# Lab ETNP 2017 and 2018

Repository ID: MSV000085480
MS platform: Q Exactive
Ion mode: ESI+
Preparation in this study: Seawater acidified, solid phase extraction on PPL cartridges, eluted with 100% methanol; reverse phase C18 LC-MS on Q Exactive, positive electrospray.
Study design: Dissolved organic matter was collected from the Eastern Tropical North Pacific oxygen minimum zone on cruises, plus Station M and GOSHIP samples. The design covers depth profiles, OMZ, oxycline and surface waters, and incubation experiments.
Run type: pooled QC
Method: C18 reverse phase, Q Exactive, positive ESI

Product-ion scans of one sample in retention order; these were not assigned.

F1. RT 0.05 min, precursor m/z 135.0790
M/Z,Abundance
83.0241,3
84.0320,13
93.0448,100
94.0526,67
95.0604,3
135.0791,59

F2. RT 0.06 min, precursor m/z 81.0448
M/Z,Abundance
79.0543,7
81.0449,100

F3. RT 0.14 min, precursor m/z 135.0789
M/Z,Abundance
83.0241,3
84.0319,11
93.0448,100
94.0525,63
95.0603,2
135.0791,58

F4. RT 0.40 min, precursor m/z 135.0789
M/Z,Abundance
83.0241,3
84.0319,12
93.0447,100
94.0525,63
95.0603,2
135.0790,58

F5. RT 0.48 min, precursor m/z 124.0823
M/Z,Abundance
82.0527,59
83.0244,3
83.0500,15
83.0560,100
97.0397,2

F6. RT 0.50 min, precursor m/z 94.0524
M/Z,Abundance
77.0294,5
80.0346,100
82.0140,30

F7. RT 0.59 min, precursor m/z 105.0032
M/Z,Abundance
81.0333,1
86.9928,21
100.0244,4
102.0220,3
103.0249,1
105.0033,100

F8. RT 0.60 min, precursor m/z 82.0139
M/Z,Abundance
75.4839,3
80.0346,100
82.0140,90

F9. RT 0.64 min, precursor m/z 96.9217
M/Z,Abundance
79.0544,4
80.0491,1
96.9218,100

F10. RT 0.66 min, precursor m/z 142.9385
M/Z,Abundance
79.0181,54
82.9450,71
84.0114,5
87.9935,4
88.0232,30
97.0076,2
97.0761,4
100.0244,5
100.1119,3
101.0250,17
101.9771,7
102.0219,53
105.0033,6
106.0041,17
111.0553,2
114.1153,8
119.0359,7
119.9877,100
120.0235,9
120.0325,19
124.0145,4
125.0708,3
128.0192,3
129.0204,27
137.9982,86
142.9386,25

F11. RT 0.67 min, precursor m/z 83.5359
M/Z,Abundance
81.0335,100

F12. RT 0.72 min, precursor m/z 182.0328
M/Z,Abundance
99.9798,7
117.9904,94
136.0010,100
141.0063,10
159.0170,11

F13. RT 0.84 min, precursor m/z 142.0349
M/Z,Abundance
82.0139,8
86.9928,18
100.0244,73
101.0251,11
105.0033,65
110.0087,8
113.9636,4
118.0349,25
118.9675,2
119.0189,12
119.0358,4
123.0138,15
128.0193,100
131.9741,2
137.0294,3

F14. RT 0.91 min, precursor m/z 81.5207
M/Z,Abundance
79.0180,100
79.0544,90

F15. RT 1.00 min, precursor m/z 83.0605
M/Z,Abundance
80.0347,12
80.5356,4
83.0605,100

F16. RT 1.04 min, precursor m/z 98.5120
M/Z,Abundance
80.0498,29
81.0337,57
81.0701,100
87.0040,85

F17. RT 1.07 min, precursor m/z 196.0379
M/Z,Abundance
113.9637,8
131.9744,5
155.0115,19
171.0266,5
173.0222,100
175.0014,21
178.0275,10
191.0327,4
193.0122,4
196.0382,42

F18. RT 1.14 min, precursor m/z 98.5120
M/Z,Abundance
81.0338,55
87.0042,100
90.9480,25
97.0077,31

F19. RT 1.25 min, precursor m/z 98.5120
M/Z,Abundance
81.0337,45
87.0043,100
97.0074,34

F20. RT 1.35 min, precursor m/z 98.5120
M/Z,Abundance
79.9941,24
87.0043,100
97.0074,35

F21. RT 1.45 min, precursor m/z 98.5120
M/Z,Abundance
81.0337,49
87.0040,100

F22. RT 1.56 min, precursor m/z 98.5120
M/Z,Abundance
81.0336,63
87.0042,100
97.0078,21

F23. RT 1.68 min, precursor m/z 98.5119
M/Z,Abundance
81.0338,54
87.0042,100
97.0078,18

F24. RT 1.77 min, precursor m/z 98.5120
M/Z,Abundance
81.0335,54
81.0702,37
87.0042,100
97.0077,43

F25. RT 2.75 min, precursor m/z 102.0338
M/Z,Abundance
79.0181,100
88.0232,47

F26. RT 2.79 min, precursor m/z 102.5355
M/Z,Abundance
79.0181,100
88.0233,49
97.0284,2

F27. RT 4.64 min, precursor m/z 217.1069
M/Z,Abundance
83.0493,18
83.0856,2
85.0649,4
87.0443,3
89.0231,2
89.0598,12
101.0597,14
105.0699,2
111.0440,58
111.0804,3
119.0857,2
127.0753,7
129.0546,30
131.0853,4
133.0645,2
133.1012,3
143.0857,7
145.1012,5
147.0803,3
147.1169,3
155.0702,100
156.0930,4
157.1010,10
161.0961,3
171.0795,4
171.1167,19
173.0809,98
173.1325,3
175.0750,3
175.1120,5
189.0894,4
189.1269,6
199.0957,8
199.1122,6
217.1089,57

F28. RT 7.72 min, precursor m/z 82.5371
M/Z,Abundance
76.8902,100

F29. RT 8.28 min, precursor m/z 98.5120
M/Z,Abundance
81.0704,100

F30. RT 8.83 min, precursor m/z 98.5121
M/Z,Abundance
81.0700,100

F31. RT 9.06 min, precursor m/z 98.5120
M/Z,Abundance
98.0604,30
98.0715,100
98.9843,18

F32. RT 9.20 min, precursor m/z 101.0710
M/Z,Abundance
80.0105,5
101.0711,100

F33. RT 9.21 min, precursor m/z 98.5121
M/Z,Abundance
98.0607,33
98.0715,100
98.0965,13
98.9845,17

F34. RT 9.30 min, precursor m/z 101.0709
M/Z,Abundance
89.8914,5
101.0710,100

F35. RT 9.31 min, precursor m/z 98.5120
M/Z,Abundance
98.0607,18
98.0714,67
98.0964,6
98.9842,100

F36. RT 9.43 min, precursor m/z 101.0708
M/Z,Abundance
83.0493,6
85.8858,5
101.0710,100

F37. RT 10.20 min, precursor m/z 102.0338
M/Z,Abundance
79.0181,100
85.0286,3
88.0232,58
97.0285,4
102.0341,2

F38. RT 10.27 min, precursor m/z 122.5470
M/Z,Abundance
79.0180,100
81.0701,2
88.0232,65
97.0286,3
102.0339,2

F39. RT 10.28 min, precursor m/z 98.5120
M/Z,Abundance
82.0519,100

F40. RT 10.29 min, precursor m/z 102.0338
M/Z,Abundance
79.0180,100
88.0232,71
97.0288,4
100.0331,2
